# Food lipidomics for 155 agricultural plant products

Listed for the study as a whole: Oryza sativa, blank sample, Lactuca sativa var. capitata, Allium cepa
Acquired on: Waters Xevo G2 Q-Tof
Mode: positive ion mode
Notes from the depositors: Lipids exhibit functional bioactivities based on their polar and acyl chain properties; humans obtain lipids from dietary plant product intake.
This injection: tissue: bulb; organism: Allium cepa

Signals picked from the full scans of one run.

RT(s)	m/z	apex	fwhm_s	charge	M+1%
532	734.668	3.5e2	3	-	-
532	714.496	2.8e2	1	-	-
533	878.850	3.4e2	3	-	-
533	881.783	2.9e2	2	1	61
533	946.860	2.9e2	2	-	-
533	650.605	5.7e2	2	-	-
533	955.847	3.1e2	3	-	-
534	919.856	3.7e2	3	-	-
534	649.587	5.2e2	2	-	-
534	757.498	3.5e2	1	-	-
534	733.654	5.3e2	2	-	-
534	915.857	4.4e2	2	-	-
534	712.492	4.3e2	3	-	-
534	183.144	3.2e2	2	-	-
535	188.951	9.2e2	2	-	-
535	167.032	6.0e2	2	-	-
535	668.603	4.7e2	1	-	-
535	881.745	3.2e2	3	-	-
535	111.088	3.0e2	1	-	-
535	118.082	4.0e2	7	-	-
535	169.134	3.8e2	2	-	-
535	241.201	3.2e2	3	-	-
535	918.826	5.8e2	5	-	-
535	649.597	5.6e2	2	1	54
535	757.484	5.6e2	5	-	-
535	675.621	8.5e2	1	1	59
535	1321.182	6.1e2	2	-	-
535	944.864	3.3e2	3	1	43
536	338.339	5.3e2	4	-	-
536	782.582	2.9e2	4	-	-
537	188.954	8.9e2	6	-	-
537	681.634	6.1e2	5	-	-
537	687.546	5.3e2	3	-	-
537	918.849	3.4e2	4	-	-
537	709.648	3.0e2	4	-	-
538	241.204	6.2e2	4	-	-
538	663.614	5.8e2	4	-	-
538	1342.235	1.1e3	3	1	39
538	1316.226	1.0e3	4	-	-
538	680.646	9.8e2	5	-	-
538	1341.232	6.3e2	6	-	-
538	673.574	4.6e2	5	-	-
538	755.487	3.8e2	5	-	-
538	695.659	3.6e2	2	-	-
539	1357.249	6.4e2	2	-	-
539	733.660	3.5e2	6	-	-
539	671.473	3.2e2	7	-	-
539	944.829	3.0e2	3	-	-
539	693.467	2.8e2	4	1	56
539	688.493	9.7e2	10	-	-
539	383.370	8.9e2	5	-	-
539	839.790	5.4e2	3	-	-
539	690.512	4.1e2	7	-	-
539	392.276	3.5e2	4	-	-
540	207.154	3.6e2	8	-	-
540	734.678	5.3e2	2	-	-
540	398.396	3.9e2	4	-	-
540	697.596	2.8e2	3	-	-
540	1355.242	7.9e2	2	-	-
540	943.854	6.2e2	5	-	-
540	338.338	3.7e2	3	-	-
540	1381.269	5.3e2	2	-	-
540	1357.272	4.9e2	3	-	-
541	191.177	1.0e3	6	-	-
541	748.681	6.9e2	4	-	-
541	864.800	6.3e2	5	-	-
541	940.832	5.4e2	2	-	-
541	758.561	5.1e2	4	-	-
541	712.592	4.0e2	4	-	-
541	163.140	3.9e2	4	-	-
541	271.243	3.6e2	3	-	-
542	1395.262	5.9e2	7	-	-
542	1382.263	6.6e2	5	-	-
542	711.611	5.5e2	7	-	-
542	1400.237	3.5e2	5	-	-
542	1383.293	3.3e2	4	-	-
542	748.714	3.0e2	4	-	-
543	129.099	7.4e2	3	-	-
543	940.842	5.5e2	4	1	81
544	795.516	8.0e2	4	-	-
544	338.344	4.3e2	10	-	-
544	205.189	4.3e2	5	-	-
544	391.292	1.1e3	4	-	-
544	747.687	9.3e2	6	-	-
544	217.193	4.8e2	7	-	-
545	149.020	9.1e2	4	-	-
545	797.521	5.4e2	5	-	-
545	392.294	4.8e2	8	-	-
545	125.106	2.9e2	2	-	-
545	392.279	5.5e2	4	-	-
545	689.508	3.2e2	3	-	-
546	782.570	4.2e2	5	-	-
546	934.800	4.2e2	3	-	-
546	890.830	3.8e2	2	-	-
546	798.536	3.4e2	7	-	-
546	1395.313	6.5e2	5	-	-
546	188.954	5.6e2	3	-	-
546	147.931	9.3e2	4	-	-
546	411.389	5.9e2	7	-	-
546	949.782	3.9e2	2	-	-
546	721.668	3.6e2	4	-	-
546	758.543	3.3e2	1	-	-
546	199.171	3.0e2	2	-	-
547	995.899	2.8e2	3	-	-
547	747.637	3.2e2	2	-	-
547	933.785	6.8e2	3	-	-
547	688.477	4.7e2	2	-	-
547	712.612	3.1e2	3	-	-
547	190.956	7.4e2	10	-	-
547	710.492	4.6e2	1	-	-
547	934.817	4.0e2	2	-	-
547	758.596	3.8e2	1	-	-
547	171.142	3.0e2	2	-	-
548	931.852	7.1e2	3	-	-
548	171.147	3.9e2	3	-	-
548	203.183	3.9e2	2	-	-
548	797.515	3.2e2	2	1	49
548	129.102	4.0e2	10	-	-
548	712.504	3.7e2	2	-	-
548	191.180	3.6e2	2	-	-
548	971.857	3.2e2	5	-	-
548	130.049	2.9e2	2	-	-
548	896.753	8.2e2	1	-	-
548	690.527	4.6e2	2	-	-
548	1370.256	4.5e2	2	-	-
549	721.652	7.4e2	3	-	-
549	890.822	6.0e2	3	1	77
549	934.781	4.0e2	2	-	-
549	1344.270	3.0e2	2	1	102
549	852.808	4.1e2	4	-	-
549	1343.223	7.9e2	1	-	-
549	685.603	3.7e2	2	-	-
549	171.151	2.8e2	3	-	-
549	710.454	2.8e2	4	-	-
549	978.863	2.8e2	2	-	-
549	664.613	9.6e2	3	-	-
549	207.157	5.1e2	2	-	-
550	147.933	9.2e2	2	-	-
550	772.511	5.8e2	1	-	-
550	708.664	4.6e2	3	-	-
550	758.580	3.8e2	2	-	-
550	690.500	3.7e2	4	-	-
550	712.478	3.0e2	2	-	-
550	782.557	4.6e2	2	-	-
550	1370.278	4.5e2	2	-	-
550	690.512	4.4e2	2	-	-
550	701.557	4.4e2	2	-	-
550	769.508	3.7e2	2	-	-
551	685.593	8.8e2	2	-	-
551	381.349	3.1e2	2	-	-
551	199.171	3.0e2	5	-	-
551	301.291	4.4e2	3	-	-
551	199.176	3.3e2	2	-	-
551	190.958	7.5e2	2	-	-
551	852.795	7.0e2	3	-	-
551	688.505	5.8e2	3	-	-
551	871.590	4.9e2	2	-	-
551	954.833	3.6e2	2	-	-
552	1343.244	9.9e2	2	-	-
552	688.487	6.3e2	2	-	-
552	712.500	4.1e2	2	-	-
552	750.682	3.3e2	1	-	-
552	721.629	2.9e2	2	-	-
552	721.672	7.3e2	3	-	-
552	1357.243	6.2e2	3	-	-
552	896.774	9.8e2	1	-	-
552	769.503	6.2e2	2	-	-
552	771.510	4.4e2	5	-	-
552	716.536	4.4e2	3	-	-
552	167.034	4.3e2	9	-	-
552	139.125	3.4e2	1	-	-
552	689.498	5.5e2	2	-	-
552	758.569	4.1e2	3	-	-
552	118.085	3.5e2	2	-	-
553	1358.271	6.7e2	2	1	114
553	722.680	5.7e2	7	-	-
553	129.102	3.8e2	3	-	-
553	688.472	3.5e2	4	-	-
553	708.655	3.4e2	3	-	-
553	852.835	7.1e2	3	-	-
553	682.648	6.6e2	2	-	-
553	664.625	3.9e2	1	-	-
553	693.447	3.0e2	3	-	-
553	190.960	5.7e2	2	-	-
554	736.673	3.9e2	2	-	-
554	167.031	3.0e2	5	-	-
554	199.172	2.9e2	2	-	-
554	170.133	5.7e2	1	-	-
554	1343.219	3.5e2	1	-	-
554	714.515	2.8e2	2	-	-
554	699.611	7.8e2	2	-	-
554	709.660	2.8e2	2	-	-
554	853.806	4.8e2	3	-	-
554	177.165	3.0e2	3	-	-
555	1357.280	4.2e2	3	-	-
555	671.473	3.7e2	3	-	-
555	1372.281	3.3e2	2	-	-
555	130.051	3.1e2	2	-	-
555	722.666	3.1e2	2	-	-
555	279.159	4.2e2	2	-	-
555	167.036	4.2e2	4	-	-
555	392.278	4.6e2	4	-	-
555	916.833	4.5e2	4	-	-
555	171.143	3.8e2	2	-	-
555	1383.271	3.7e2	1	1	71
556	678.631	8.0e2	8	-	-
556	878.823	6.8e2	2	-	-
556	956.850	5.5e2	1	-	-
556	988.938	3.4e2	3	-	-
556	982.871	2.8e2	1	-	-
556	207.158	3.4e2	4	-	-
556	995.866	2.8e2	2	-	-
557	681.630	9.3e2	1	-	-
557	783.523	7.0e2	3	1	54
557	904.856	3.1e2	1	-	-
557	693.453	2.8e2	4	-	-
557	879.819	5.4e2	5	-	-
557	139.123	3.8e2	4	-	-
557	241.207	5.0e2	5	-	-
557	782.577	4.1e2	3	-	-
557	716.524	3.7e2	4	-	-
557	1371.262	7.5e2	3	-	-
557	203.175	3.3e2	4	-	-
558	677.602	8.6e2	5	-	-
558	423.398	7.0e2	6	-	-
558	338.348	3.9e2	5	-	-
558	708.666	3.6e2	6	-	-
558	710.481	3.3e2	4	-	-
558	919.883	6.3e2	4	-	-
558	199.172	4.3e2	2	-	-
558	1354.236	4.1e2	2	1	62
558	722.684	3.4e2	4	-	-
558	169.132	2.9e2	9	-	-
559	786.513	4.0e2	10	-	-
559	679.628	3.4e2	5	-	-
559	721.672	3.3e2	4	-	-
559	671.461	3.0e2	7	-	-
560	149.022	9.3e2	6	-	-
560	784.539	3.3e2	7	-	-
560	285.256	3.2e2	8	-	-
561	1346.256	6.2e2	8	-	-
561	1073.984	5.7e2	4	-	-
562	736.697	1.1e3	8	-	-
562	1376.229	7.4e2	8	1	66
562	699.601	6.8e2	5	-	-
562	1159.058	6.0e2	7	1	42
562	1374.259	6.0e2	9	-	-
562	700.621	5.3e2	8	-	-
562	712.493	4.7e2	5	-	-
562	392.292	4.1e2	13	-	-
562	371.317	3.5e2	8	-	-
562	1397.280	3.3e2	5	-	-
563	188.958	8.6e2	6	-	-
563	369.347	6.0e2	11	-	-
563	695.455	3.4e2	7	-	-
564	905.854	8.1e2	5	-	-
564	690.499	6.4e2	5	-	-
564	990.959	4.0e2	7	-	-
564	714.517	3.9e2	7	-	-
564	1347.241	3.7e2	4	-	-
564	130.052	2.8e2	4	-	-
565	370.352	7.1e2	4	-	-
565	129.103	4.1e2	10	-	-
565	118.086	2.9e2	12	-	-
566	668.645	3.7e2	6	-	-
567	369.353	6.6e2	8	-	-
567	758.579	3.6e2	11	-	-
567	709.671	4.4e2	2	-	-
567	170.132	7.9e2	2	-	-
567	188.960	7.9e2	4	-	-
567	930.875	6.2e2	2	-	-
567	990.937	5.9e2	2	1	62
567	167.035	5.1e2	11	-	-
567	957.888	2.8e2	3	-	-
568	662.694	3.7e2	4	-	-
568	411.402	3.4e2	1	-	-
568	241.198	4.0e2	3	-	-
568	1386.275	2.9e2	5	-	-
569	931.861	7.7e2	4	-	-
569	369.354	5.5e2	1	-	-
569	395.373	5.1e2	1	-	-
569	118.087	3.9e2	2	-	-
569	207.161	3.1e2	2	-	-
569	710.470	3.9e2	1	-	-
569	717.433	9.4e2	2	-	-
569	693.445	4.9e2	2	-	-
569	782.572	4.3e2	3	1	66
570	930.850	1.1e3	3	-	-
570	170.130	1.0e3	6	-	-
570	392.288	5.8e2	7	-	-
570	892.836	2.9e2	4	-	-
570	1400.284	6.3e2	2	-	-
570	712.494	3.7e2	1	-	-
571	149.022	9.2e2	4	-	-
571	688.491	7.0e2	2	-	-
571	969.887	5.6e2	2	-	-
571	690.515	5.3e2	3	-	-
571	411.397	1.0e3	3	-	-
571	203.180	3.6e2	3	-	-
571	153.129	3.5e2	1	-	-
571	696.684	2.8e2	3	-	-
571	969.867	6.8e2	4	-	-
571	758.567	3.8e2	2	-	-
571	797.537	2.8e2	2	-	-
572	398.378	7.7e2	1	-	-
572	1399.301	3.1e2	4	-	-
572	716.524	4.4e2	1	-	-
572	111.093	3.2e2	3	-	-
572	129.101	3.3e2	3	-	-
572	411.403	9.8e2	2	1	32
572	968.848	6.1e2	3	-	-
572	673.479	4.8e2	2	-	-
572	689.496	3.2e2	2	-	-
572	1400.317	3.2e2	3	1	54
573	1086.977	2.9e2	2	-	-
573	338.339	6.3e2	2	-	-
573	749.690	3.3e2	2	-	-
573	961.823	6.2e2	1	-	-
574	411.395	1.0e3	3	-	-
574	968.867	4.5e2	2	-	-
574	998.917	6.2e2	3	-	-
574	397.382	5.8e2	3	-	-
574	338.348	5.1e2	3	-	-
574	963.810	4.4e2	2	-	-
574	714.498	2.8e2	4	-	-
574	696.653	2.8e2	3	-	-
574	750.699	3.6e2	2	-	-
574	977.767	3.5e2	2	-	-
574	241.207	2.8e2	5	-	-
575	688.487	7.5e2	7	-	-
575	691.498	4.9e2	2	-	-
575	147.937	4.8e2	3	-	-
575	690.503	4.8e2	4	-	-
575	758.579	3.9e2	2	-	-
575	962.810	3.3e2	2	-	-
575	170.126	7.6e2	1	-	-
575	983.884	7.3e2	6	1	97
575	1024.913	4.3e2	2	-	-
575	209.079	3.4e2	2	-	-
575	982.874	6.6e2	3	-	-
575	959.862	5.7e2	3	-	-
575	970.870	3.3e2	2	-	-
575	139.122	3.1e2	2	-	-
576	427.377	4.1e2	1	-	-
576	782.561	3.5e2	1	-	-
576	118.086	4.0e2	2	-	-
576	712.488	2.8e2	3	-	-
576	999.908	6.2e2	2	-	-
576	279.157	5.1e2	5	-	-
576	410.369	4.7e2	1	-	-
577	962.832	3.6e2	3	-	-
577	959.889	4.6e2	7	-	-
577	111.088	4.3e2	2	-	-
578	982.890	6.6e2	2	-	-
578	129.103	3.9e2	5	-	-
578	149.932	9.3e2	14	-	-
578	709.657	5.2e2	1	-	-
578	411.393	4.5e2	3	-	-
578	783.563	4.4e2	2	-	-
578	279.160	4.3e2	3	-	-
578	114.092	3.0e2	1	-	-
578	691.514	3.0e2	3	-	-
578	167.033	5.6e2	5	-	-
578	694.443	5.5e2	2	-	-
579	188.958	9.0e2	15	-	-
579	694.659	3.2e2	1	-	-
579	383.369	7.1e2	5	-	-
579	219.177	4.4e2	1	-	-
579	783.576	4.2e2	2	-	-
579	384.370	3.7e2	4	-	-
579	169.138	3.6e2	1	-	-
579	199.165	3.1e2	2	-	-
579	383.365	8.6e2	2	-	-
579	919.859	5.0e2	4	-	-
579	693.442	5.0e2	2	-	-
580	714.498	3.3e2	2	-	-
580	944.867	6.8e2	2	-	-
580	682.647	3.3e2	2	-	-
580	714.515	4.4e2	1	-	-
580	241.204	3.8e2	3	-	-
580	392.283	4.5e2	3	-	-
581	880.833	4.4e2	3	1	43
581	338.349	4.3e2	2	-	-
581	710.479	3.8e2	3	-	-
581	712.488	3.3e2	3	-	-
581	171.152	3.0e2	4	-	-
581	147.927	9.0e2	3	-	-
581	688.498	8.8e2	4	-	-
581	129.101	7.6e2	1	-	-
582	147.931	8.4e2	2	-	-
582	167.036	4.8e2	2	-	-
582	690.517	4.6e2	5	-	-
582	918.837	5.4e2	2	-	-
582	111.092	4.2e2	2	-	-
582	922.803	3.5e2	3	-	-
583	131.031	4.4e2	2	-	-
583	689.498	3.1e2	3	-	-
583	693.457	2.8e2	1	-	-
583	945.868	8.0e2	2	-	-
583	782.538	4.2e2	2	-	-
